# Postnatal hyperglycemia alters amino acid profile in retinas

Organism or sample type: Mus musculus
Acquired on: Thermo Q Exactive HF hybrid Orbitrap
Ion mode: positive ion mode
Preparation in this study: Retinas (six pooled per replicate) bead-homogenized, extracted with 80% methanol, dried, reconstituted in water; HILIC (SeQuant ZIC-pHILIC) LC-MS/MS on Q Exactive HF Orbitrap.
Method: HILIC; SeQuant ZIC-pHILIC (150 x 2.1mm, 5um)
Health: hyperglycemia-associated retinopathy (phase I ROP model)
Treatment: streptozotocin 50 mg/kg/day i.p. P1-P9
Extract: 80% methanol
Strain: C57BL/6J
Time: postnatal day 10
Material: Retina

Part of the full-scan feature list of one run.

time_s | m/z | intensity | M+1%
746 | 358.1218 | 2.7e5 | 11
746 | 184.0292 | 1.1e5 | -
746 | 246.1558 | 7.9e4 | -
747 | 191.0661 | 3.9e5 | 5
747 | 302.1638 | 1.7e5 | 25
747 | 332.1562 | 1.6e5 | 13
747 | 112.0873 | 4.2e4 | -
749 | 213.0480 | 1.4e5 | -
749 | 360.1497 | 1.2e5 | 15
749 | 149.0557 | 6.3e4 | -
749 | 284.0851 | 5.7e4 | -
749 | 146.1653 | 5.6e4 | -
750 | 365.1053 | 2.7e5 | 11
750 | 128.9537 | 1.8e5 | -
750 | 349.0542 | 1.5e5 | 13
750 | 255.0642 | 1.4e5 | -
750 | 137.0459 | 1.0e5 | -
750 | 180.0444 | 9.0e4 | -
750 | 164.0668 | 5.6e4 | -
750 | 178.0587 | 5.3e4 | -
750 | 169.9858 | 5.0e4 | -
750 | 105.0428 | 5.0e4 | -
750 | 137.9840 | 4.0e4 | -
750 | 371.0363 | 4.0e4 | -
750 | 255.0084 | 3.9e4 | -
751 | 234.0768 | 2.5e5 | -
751 | 97.9919 | 1.4e5 | -
751 | 450.1581 | 1.0e5 | 17
751 | 169.0583 | 4.6e4 | -
751 | 274.9899 | 3.7e4 | -
753 | 253.0081 | 1.3e5 | -
753 | 231.0263 | 1.0e5 | -
753 | 170.0118 | 9.0e4 | -
753 | 156.1121 | 7.8e4 | -
753 | 162.9843 | 5.0e4 | -
753 | 260.0738 | 4.6e4 | -
753 | 162.0873 | 4.5e4 | -
753 | 158.1287 | 3.6e4 | -
754 | 330.0727 | 1.6e5 | 10
754 | 218.1498 | 7.8e4 | -
754 | 207.9721 | 5.3e4 | -
754 | 263.0305 | 4.3e4 | -
754 | 244.1654 | 4.2e4 | -
754 | 257.0741 | 3.9e4 | -
754 | 394.0275 | 3.7e4 | -
754 | 250.0507 | 3.4e4 | -
754 | 235.9127 | 3.3e4 | -
756 | 134.0813 | 3.1e5 | -
756 | 185.9902 | 2.4e5 | -
756 | 241.9853 | 8.2e4 | -
756 | 304.1001 | 6.4e4 | -
757 | 327.0089 | 1.1e5 | -
757 | 148.0716 | 3.6e4 | -
759 | 141.9956 | 1.2e5 | -
759 | 273.1190 | 6.1e4 | -
759 | 364.9941 | 6.0e4 | -
759 | 120.9664 | 5.3e4 | -
759 | 468.0284 | 4.8e4 | -
759 | 245.0740 | 4.0e4 | -
759 | 98.0607 | 3.9e4 | -
759 | 488.0027 | 3.5e4 | -
760 | 277.1392 | 4.3e5 | 10
760 | 106.0867 | 2.2e5 | -
760 | 205.0348 | 2.0e5 | -
760 | 446.0466 | 1.9e5 | -
760 | 343.0120 | 1.9e5 | -
760 | 466.0209 | 9.6e4 | -
760 | 505.2366 | 8.8e4 | 22
760 | 257.1527 | 6.9e4 | -
760 | 587.0659 | 6.4e4 | -
760 | 156.1127 | 6.1e4 | -
760 | 382.0678 | 6.0e4 | -
760 | 347.1671 | 4.8e4 | -
760 | 262.0262 | 4.4e4 | -
760 | 523.0869 | 3.9e4 | -
761 | 142.0573 | 2.4e5 | -
761 | 565.0841 | 2.1e5 | -
761 | 325.0921 | 1.7e5 | -
761 | 706.1024 | 5.5e4 | -
761 | 175.1251 | 4.0e4 | -
763 | 220.0035 | 4.2e5 | -
763 | 353.1139 | 3.7e5 | 9
763 | 282.1181 | 3.2e5 | 9
763 | 142.0562 | 1.9e5 | -
763 | 172.0716 | 1.2e5 | -
763 | 663.0611 | 6.8e4 | -
763 | 292.1135 | 5.5e4 | -
763 | 689.1277 | 4.2e4 | -
763 | 544.0235 | 3.6e4 | -
764 | 184.1172 | 9.8e4 | -
764 | 186.0775 | 9.0e4 | -
764 | 230.0955 | 8.8e4 | -
764 | 176.0796 | 4.6e4 | -
765 | 278.1245 | 3.6e5 | 13
765 | 281.1033 | 3.1e5 | 8
765 | 184.0287 | 1.2e5 | -
765 | 212.0389 | 5.9e4 | -
765 | 522.0418 | 5.4e4 | -
765 | 130.9667 | 5.0e4 | -
765 | 158.0559 | 4.2e4 | -
